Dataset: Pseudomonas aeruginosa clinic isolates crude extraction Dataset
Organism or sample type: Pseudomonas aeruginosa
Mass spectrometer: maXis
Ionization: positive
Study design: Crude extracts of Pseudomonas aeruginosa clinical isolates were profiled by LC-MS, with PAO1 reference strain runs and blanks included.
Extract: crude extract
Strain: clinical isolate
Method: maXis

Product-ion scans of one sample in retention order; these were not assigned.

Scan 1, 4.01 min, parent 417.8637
strong (>30%): 414.672 394.181 391.665 364.179 333.980 319.129 289.004 136.072 120.076 116.068

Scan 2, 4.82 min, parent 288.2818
strong (>30%): 288.282 271.180 270.178 219.084 201.073 198.925 183.067 175.055 159.062
medium (5-30%): 172.070

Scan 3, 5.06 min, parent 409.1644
strong (>30%): 409.165 370.872 339.213 321.201
medium (5-30%): 357.221 340.213 334.852 322.204 314.849 154.157

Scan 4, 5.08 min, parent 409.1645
strong (>30%): 409.164 357.220 350.871 339.211 321.202 256.876
medium (5-30%): 370.870 340.214 334.850 322.203

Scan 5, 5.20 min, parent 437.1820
strong (>30%): 437.180
medium (5-30%): 389.851 378.857 359.854 326.128 321.376 305.004 289.299 237.214 211.140

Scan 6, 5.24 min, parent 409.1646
strong (>30%): 409.163 370.870 340.213 339.211 321.202
medium (5-30%): 368.877 359.234 357.229 334.853 316.839

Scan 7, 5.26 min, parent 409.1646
strong (>30%): 409.164 340.219 339.214 321.203
medium (5-30%): 370.879 357.220 350.863 316.844 292.894 274.893

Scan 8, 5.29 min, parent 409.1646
strong (>30%): 409.164 339.206 321.201
medium (5-30%): 370.871 357.219 352.862 350.870 292.892 284.844 272.874

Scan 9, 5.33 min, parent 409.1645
strong (>30%): 409.167 339.212 321.204 316.841
medium (5-30%): 357.219 334.856 332.855 274.885 232.928 223.923

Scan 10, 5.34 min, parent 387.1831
strong (>30%): 175.010
medium (5-30%): 339.212 331.123 275.059 237.085 231.074 227.041 193.016 176.014 147.112

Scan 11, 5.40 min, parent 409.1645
strong (>30%): 409.164 339.212
medium (5-30%): 368.872 350.867 340.213 334.854 322.198 321.201 215.921 181.087

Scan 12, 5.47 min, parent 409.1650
strong (>30%): 409.165 339.212
medium (5-30%): 407.228 370.866 357.216 352.870 342.228 340.214 321.205 314.845

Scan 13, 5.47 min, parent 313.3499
strong (>30%): 297.327 296.323
medium (5-30%): 298.336 294.914 276.901 258.890 251.904 186.048 185.067 170.087

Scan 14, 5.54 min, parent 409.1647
strong (>30%): 409.164
medium (5-30%): 357.223 352.867 350.859 340.224 339.214 334.851 321.203
weak (<5%): 370.874 233.106

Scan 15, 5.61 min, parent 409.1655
strong (>30%): 409.163
medium (5-30%): 370.879 357.226 350.869 339.209 334.855 332.864 322.208 321.204 316.843

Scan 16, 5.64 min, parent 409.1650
strong (>30%): 409.164 339.211 321.202 217.079
medium (5-30%): 370.869 357.221 352.856 350.863 340.216 316.843

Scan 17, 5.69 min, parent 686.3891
strong (>30%): 272.194 270.179
medium (5-30%): 273.198 271.179
weak (<5%): 274.200 274.172 272.285 178.902

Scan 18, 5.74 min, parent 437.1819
strong (>30%): 437.184
medium (5-30%): 378.827 368.872 360.874 353.161 305.019 304.127 294.362 284.864 276.901

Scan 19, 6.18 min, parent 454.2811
strong (>30%): 313.264
medium (5-30%): 429.824 414.852 391.679 334.857 314.272 282.269 268.965 142.087 124.012

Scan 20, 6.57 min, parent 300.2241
strong (>30%): 300.224
medium (5-30%): 298.210 184.071 173.076 172.070 159.063
weak (<5%): 186.086 185.076 160.066 146.055

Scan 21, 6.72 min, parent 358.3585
strong (>30%): 358.357
medium (5-30%): 342.368 341.359 340.352 314.331 260.153 153.121 146.093 106.083 98.998

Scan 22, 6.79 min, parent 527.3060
strong (>30%): 527.308 510.310 509.301 411.196 381.249 357.178 316.205 315.183 211.124
medium (5-30%): 250.169

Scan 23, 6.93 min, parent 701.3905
strong (>30%): 701.390
medium (5-30%): 616.768 556.406 504.242 503.232 469.293 409.279 259.047 250.177 127.119

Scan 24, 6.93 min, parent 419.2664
strong (>30%): 419.265
medium (5-30%): 417.250 415.131 388.842 335.822 317.369 278.997 274.885 158.928 142.056

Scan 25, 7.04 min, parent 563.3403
strong (>30%): 293.164
medium (5-30%): 561.380 560.162 381.841 364.327 363.834 330.967 294.166 197.014 118.066

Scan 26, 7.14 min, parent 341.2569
strong (>30%): 339.213 321.204 320.880 313.188 188.065 186.087 175.056 172.069 162.050 159.065

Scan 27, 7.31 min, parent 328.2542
strong (>30%): 328.255
medium (5-30%): 326.240 303.933 292.033 287.897 257.886 234.051 223.885 175.055 172.072

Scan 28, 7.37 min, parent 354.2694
strong (>30%): 354.270
medium (5-30%): 352.248 228.134 214.113 186.083 172.072
weak (<5%): 277.852 262.059 242.286 184.071

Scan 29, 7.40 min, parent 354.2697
strong (>30%): 354.270
medium (5-30%): 352.254 298.207 230.923 199.097 186.084 185.081 172.070 159.062
weak (<5%): 173.075

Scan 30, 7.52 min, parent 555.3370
strong (>30%): 555.337 409.279
medium (5-30%): 535.321 410.285 386.211 358.184 357.179 239.150 234.916 211.123

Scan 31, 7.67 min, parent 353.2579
strong (>30%): 331.210 314.197 313.196 296.192 295.192 223.039 130.997 112.024
medium (5-30%): 332.211 149.034

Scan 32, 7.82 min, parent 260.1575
strong (>30%): 260.157 175.058
medium (5-30%): 198.911 188.064 186.047 176.062 146.054
weak (<5%): 237.947 164.829 105.043

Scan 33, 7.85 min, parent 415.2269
strong (>30%): 413.311 331.207 314.198 313.195 296.188 295.184
medium (5-30%): 299.187 263.080 157.038 137.013

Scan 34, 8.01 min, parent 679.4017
strong (>30%): 679.401
medium (5-30%): 609.262 596.744 566.213 560.731 543.727 476.903 471.260 362.859 117.089

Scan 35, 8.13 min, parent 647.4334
strong (>30%): 336.212 335.210
medium (5-30%): 499.251 462.758 364.973 337.227 325.802 250.252 208.205 105.035

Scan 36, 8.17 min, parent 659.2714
strong (>30%): 659.270
medium (5-30%): 627.409 549.228 528.792 498.829 458.506 428.839 415.776 327.225 306.257

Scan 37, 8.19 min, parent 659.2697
strong (>30%): 659.267
medium (5-30%): 639.323 592.331 590.352 457.816 439.044 365.022 360.235 261.113 189.091

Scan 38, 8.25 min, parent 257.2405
strong (>30%): 175.057
medium (5-30%): 214.168 188.065 186.051 176.063 155.933 147.063 146.053 134.060 116.887

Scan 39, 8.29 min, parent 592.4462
strong (>30%): 331.207 313.196 295.185
medium (5-30%): 590.348 531.326 530.323 339.073 332.210 314.200 296.190

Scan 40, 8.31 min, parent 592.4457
strong (>30%): 331.207 313.196 295.187
medium (5-30%): 590.350 332.209 315.203 314.203 298.304 296.190 281.128

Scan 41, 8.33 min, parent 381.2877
strong (>30%): 332.208 331.207 313.195 295.187
medium (5-30%): 314.197 297.214 296.190 195.115 193.081 183.184

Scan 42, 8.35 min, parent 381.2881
strong (>30%): 331.207 314.198 313.195 295.185 112.026
medium (5-30%): 359.237 332.214 323.216 251.119 223.044

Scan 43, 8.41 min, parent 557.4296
strong (>30%): 378.780 378.278
medium (5-30%): 554.358 514.814 434.513 392.845 386.004 378.216 286.138 270.170

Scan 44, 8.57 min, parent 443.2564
strong (>30%): 359.237 341.227 324.217 323.217
medium (5-30%): 441.421 441.341 343.222 342.228 296.770 137.014

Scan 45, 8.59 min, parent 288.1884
strong (>30%): 288.189 175.058
medium (5-30%): 286.174 189.068 188.063 187.052 186.049 176.064 147.064 146.054

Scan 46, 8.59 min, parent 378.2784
strong (>30%): 336.884 316.845 313.198 313.070 291.883 263.897 247.150 245.149 223.044 130.998

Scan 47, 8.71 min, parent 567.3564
strong (>30%): 567.354 329.156 327.150 279.186 278.171 277.170
medium (5-30%): 322.853 313.181 226.945 158.962

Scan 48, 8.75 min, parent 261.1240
strong (>30%): 175.058
medium (5-30%): 188.064 177.060 174.053 158.908 147.065 130.996 102.049 96.130 88.125

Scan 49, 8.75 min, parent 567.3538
strong (>30%): 327.150 279.182 277.170
medium (5-30%): 567.357 390.843 329.161 328.153 280.191 278.174 158.959

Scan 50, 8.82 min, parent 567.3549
strong (>30%): 327.149 277.169
medium (5-30%): 567.349 504.355 329.157 328.154 288.186 279.187 278.173 226.945

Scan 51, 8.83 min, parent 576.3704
strong (>30%): 576.374
medium (5-30%): 573.906 573.816 533.250 509.512 461.902 372.897 324.109 234.895 188.094

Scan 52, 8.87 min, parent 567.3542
strong (>30%): 327.149 277.171 226.946
medium (5-30%): 532.839 532.344 494.799 329.148 328.148 279.185 278.174

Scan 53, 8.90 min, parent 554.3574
strong (>30%): 554.358 552.348 551.376
medium (5-30%): 464.848 405.935 315.138 252.090 241.065 194.116 179.022

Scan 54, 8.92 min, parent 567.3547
strong (>30%): 327.153 277.171 226.945
medium (5-30%): 402.836 329.166 328.154 313.179 279.185 278.170 158.957

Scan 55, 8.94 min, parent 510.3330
strong (>30%): 510.331
medium (5-30%): 507.339 464.799 460.837 360.839 359.805 332.216 310.880 288.911 240.908

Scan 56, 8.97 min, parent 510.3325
strong (>30%): 510.333 286.275
medium (5-30%): 507.475 501.440 443.222 439.724 331.010 324.252 323.225 313.822

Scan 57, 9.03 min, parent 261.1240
strong (>30%): 175.057
medium (5-30%): 261.127 218.936 189.071 188.060 183.071 176.064 172.814 147.062 51.954

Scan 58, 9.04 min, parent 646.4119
strong (>30%): 646.413 644.401
medium (5-30%): 494.365 416.859 321.198 312.882 274.134 261.103 223.153 158.963

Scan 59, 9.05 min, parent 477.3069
strong (>30%): 477.308 365.184
medium (5-30%): 368.092 342.375 304.155 273.029 251.046 171.058 154.048 153.050

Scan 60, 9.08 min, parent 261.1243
strong (>30%): 188.065 175.058
medium (5-30%): 261.122 189.080 176.062 165.908 146.053 133.051 126.107 124.147

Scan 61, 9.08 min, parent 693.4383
strong (>30%): 693.436
medium (5-30%): 691.765 580.721 542.235 505.333 438.232 437.202 288.910 257.050 184.071

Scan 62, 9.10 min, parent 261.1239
strong (>30%): 175.058
medium (5-30%): 188.063 176.061 175.937 162.050 147.065 133.047 118.063 109.008 104.947

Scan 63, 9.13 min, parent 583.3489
strong (>30%): 583.351
medium (5-30%): 522.356 457.535 308.900 287.012 282.141 249.133 242.937 209.081 158.959

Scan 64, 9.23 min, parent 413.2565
strong (>30%): 413.255 302.140 301.132 189.011 171.000
medium (5-30%): 316.219 306.858 304.228 292.128 167.205

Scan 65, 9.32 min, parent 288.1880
strong (>30%): 288.189 175.058
medium (5-30%): 286.173 202.081 189.076 188.064 187.054 186.050 176.059 147.061

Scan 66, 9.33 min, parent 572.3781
strong (>30%): 572.377
medium (5-30%): 513.365 512.362 461.259 460.254 400.234 279.185 266.131 248.120 202.118

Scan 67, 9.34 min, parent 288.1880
strong (>30%): 288.188 175.058
medium (5-30%): 189.078 188.067 186.046 176.061 174.050 170.054 147.070 146.059

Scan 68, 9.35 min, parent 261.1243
strong (>30%): 175.058
medium (5-30%): 261.122 204.096 202.083 188.064 176.060 174.053 147.065 142.875 95.033

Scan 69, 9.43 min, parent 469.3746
strong (>30%): 469.374
medium (5-30%): 413.249 400.196 352.944 330.865 274.915 267.968 218.945 133.131 59.972

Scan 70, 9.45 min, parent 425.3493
strong (>30%): 425.347 220.928
medium (5-30%): 360.847 242.906 240.914 224.904 192.998 184.984 172.065 123.114

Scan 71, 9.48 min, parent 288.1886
strong (>30%): 288.188 175.058
medium (5-30%): 286.172 188.065 187.054 186.049 176.063 162.052 146.055 144.076

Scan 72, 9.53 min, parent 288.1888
strong (>30%): 288.188 175.058
medium (5-30%): 286.171 202.077 200.065 188.063 186.050 176.063 133.051 45.035

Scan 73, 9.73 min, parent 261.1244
strong (>30%): 175.058
medium (5-30%): 261.121 248.125 240.158 240.078 189.076 188.066 177.079 176.063 138.839

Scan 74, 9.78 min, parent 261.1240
strong (>30%): 175.058
medium (5-30%): 261.125 248.125 189.077 188.064 176.061 174.048 172.106 160.847 130.064

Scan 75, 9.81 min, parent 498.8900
strong (>30%): 226.946 158.960
medium (5-30%): 497.382 489.807 457.319 390.846 322.860 298.912 240.926 140.067

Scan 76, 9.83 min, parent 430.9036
strong (>30%): 158.959
medium (5-30%): 429.279 429.271 365.387 300.882 300.768 226.945 173.068 133.023 90.974

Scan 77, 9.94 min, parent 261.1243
strong (>30%): 261.125 175.058 146.057
medium (5-30%): 248.124 233.197 233.104 193.842 147.063 130.061 121.055

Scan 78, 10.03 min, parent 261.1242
strong (>30%): 176.060 175.058 147.063
medium (5-30%): 248.116 245.104 189.076 188.063 163.934 161.081 73.072

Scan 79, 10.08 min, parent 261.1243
strong (>30%): 261.128 175.057 147.063
medium (5-30%): 248.155 248.123 189.071 188.063 176.063 146.054 121.949

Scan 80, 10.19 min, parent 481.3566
strong (>30%): 481.356 313.172 263.189
medium (5-30%): 463.229 388.854 378.336 344.133 312.166 264.214 140.954

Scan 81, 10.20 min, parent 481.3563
strong (>30%): 481.357 263.191
medium (5-30%): 345.137 343.115 332.927 315.148 314.173 313.174 312.163 292.097

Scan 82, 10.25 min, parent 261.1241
strong (>30%): 175.057
medium (5-30%): 261.128 189.071 188.067 177.063 176.061 147.909 147.065 146.057 132.075

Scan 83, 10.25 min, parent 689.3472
strong (>30%): 553.374 313.172
medium (5-30%): 555.379 554.378 315.174 314.175 263.189 161.103
weak (<5%): 515.284 374.812

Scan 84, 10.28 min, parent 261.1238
strong (>30%): 175.058
medium (5-30%): 189.070 188.066 177.076 176.060 162.047 147.063 133.044 122.920 104.044

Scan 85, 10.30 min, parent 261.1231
strong (>30%): 261.120 175.058
medium (5-30%): 244.126 202.088 188.064 176.066 162.050 147.062 146.053 130.062

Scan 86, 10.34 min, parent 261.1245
strong (>30%): 188.064 175.058
medium (5-30%): 261.124 232.174 189.069 176.062 147.062 146.057 134.173 91.012

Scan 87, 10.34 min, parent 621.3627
strong (>30%): 553.376 313.172
medium (5-30%): 555.382 554.379 314.175 263.189
weak (<5%): 619.356 556.378 315.170 226.948

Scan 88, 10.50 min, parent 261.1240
strong (>30%): 175.057
medium (5-30%): 261.123 248.123 232.108 230.055 158.056 147.063 113.057 104.044 69.015

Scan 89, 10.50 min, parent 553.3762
strong (>30%): 313.173
medium (5-30%): 553.375 314.176 263.191
weak (<5%): 551.343 316.173 315.171 312.163 264.193 226.944

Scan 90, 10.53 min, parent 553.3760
strong (>30%): 553.374 314.175 313.172
medium (5-30%): 315.172 312.164 263.191
weak (<5%): 515.343 313.919 226.944 175.948

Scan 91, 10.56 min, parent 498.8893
strong (>30%): 226.946 158.959
medium (5-30%): 497.296 496.410 359.167 339.844 227.946 219.210 212.106 184.885

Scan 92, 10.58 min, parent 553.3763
strong (>30%): 313.173
medium (5-30%): 553.375 314.176 263.191
weak (<5%): 540.782 539.885 316.175 315.173 235.993 226.946

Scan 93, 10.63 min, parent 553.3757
strong (>30%): 313.173
medium (5-30%): 553.378 551.335 550.603 316.169 315.174 314.175 263.192 229.021 226.944

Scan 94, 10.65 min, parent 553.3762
strong (>30%): 313.172
medium (5-30%): 553.376 551.337 550.604 314.178 312.170 263.190 226.945 217.095 148.933

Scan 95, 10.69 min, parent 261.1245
strong (>30%): 175.058
medium (5-30%): 261.126 259.127 245.111 188.010 186.891 176.062 162.052 147.063 121.160

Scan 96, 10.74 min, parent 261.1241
strong (>30%): 175.058
medium (5-30%): 261.123 248.128 188.066 176.069 174.051 168.135 147.060 146.056 92.120

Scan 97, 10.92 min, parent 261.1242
strong (>30%): 175.057
medium (5-30%): 261.125 248.133 200.100 188.078 160.073 147.063 133.048 109.091 83.972

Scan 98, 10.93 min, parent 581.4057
strong (>30%): 581.406 341.203 313.172
medium (5-30%): 343.201 342.206 315.180 314.176 291.222 226.947 158.958

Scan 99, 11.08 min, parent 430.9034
strong (>30%): 226.946 158.959
medium (5-30%): 429.356 429.311 345.259 257.127 233.227 143.068 101.871 90.990

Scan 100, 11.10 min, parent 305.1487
strong (>30%): 305.150
medium (5-30%): 289.174 284.757 266.128 262.130 225.976 175.120 175.054 172.104 146.055
